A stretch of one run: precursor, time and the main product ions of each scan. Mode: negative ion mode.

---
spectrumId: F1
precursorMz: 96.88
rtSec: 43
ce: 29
mz_values: [52.77, 96.81]
intensity_values: [190, 10000]

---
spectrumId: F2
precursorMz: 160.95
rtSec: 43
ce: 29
mz_values: [116.85]
intensity_values: [10000]

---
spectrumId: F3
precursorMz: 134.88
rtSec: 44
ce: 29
mz_values: [74.86, 88.80, 90.88, 115.84, 116.90, 134.87]
intensity_values: [464, 892, 5337, 583, 1936, 10000]

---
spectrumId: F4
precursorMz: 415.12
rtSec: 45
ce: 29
mz_values: [124.91, 130.94, 142.84, 148.97, 160.87, 166.96, 178.89, 184.81, 220.98, 235.08, 245.00, 253.06, 263.09, 287.00, 305.13, 322.99, 397.13]
intensity_values: [1210, 546, 2258, 411, 1920, 244, 6899, 244, 1467, 7129, 299, 10000, 2162, 2227, 3110, 1676, 2103]

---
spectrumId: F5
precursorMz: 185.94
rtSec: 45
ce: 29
mz_values: [90.78, 91.80, 92.83, 100.79, 115.87, 116.84, 121.99, 122.90, 124.01, 125.00, 140.88, 145.85, 147.00, 147.91, 148.95, 166.01, 166.97, 167.92]
intensity_values: [1624, 2710, 1934, 1040, 1393, 1105, 1654, 1582, 3757, 1241, 1171, 1285, 4333, 3975, 1348, 3674, 10000, 6646]

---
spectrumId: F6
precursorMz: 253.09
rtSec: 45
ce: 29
mz_values: [84.90, 86.86, 88.71, 100.84, 112.82, 118.81, 124.96, 130.75, 142.98, 148.90, 160.93, 178.92]
intensity_values: [204, 366, 1857, 2317, 2991, 1863, 312, 831, 2856, 282, 10000, 4705]

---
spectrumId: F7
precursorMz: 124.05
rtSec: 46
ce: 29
mz_values: [61.80, 79.60, 123.83]
intensity_values: [10000, 7559, 5684]

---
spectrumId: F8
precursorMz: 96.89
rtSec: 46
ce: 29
mz_values: [52.82, 96.65]
intensity_values: [206, 10000]

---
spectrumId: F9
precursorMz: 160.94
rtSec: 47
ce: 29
mz_values: [116.78, 141.82]
intensity_values: [10000, 243]

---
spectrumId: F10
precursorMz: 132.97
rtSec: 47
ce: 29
mz_values: [86.80, 87.70, 88.80, 113.95, 114.84, 132.87]
intensity_values: [127, 111, 196, 62, 2959, 10000]

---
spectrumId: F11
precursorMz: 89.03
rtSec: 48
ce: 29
mz_values: [70.92, 88.80]
intensity_values: [26, 10000]

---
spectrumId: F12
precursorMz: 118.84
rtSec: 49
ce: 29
mz_values: [58.76, 60.79, 72.45, 73.80, 74.72, 89.73, 90.84, 99.80, 100.81, 109.07, 116.84, 118.77]
intensity_values: [200, 189, 199, 795, 3386, 171, 192, 175, 2051, 153, 203, 10000]

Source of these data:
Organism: Nicotiana tabacum
Preparation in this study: Lyophilized leaf (6 mg) extracted in methanol with recovery standards on a MicroLab STAR system; split for LC and GC. LC-MS on Thermo LTQ in positive and negative ion modes.
Method: LC-MS negative ion mode, Thermo LTQ
Material: leaf
Strain: White Burley
Project: M-CMV infected Nicotiana tabacum
Repository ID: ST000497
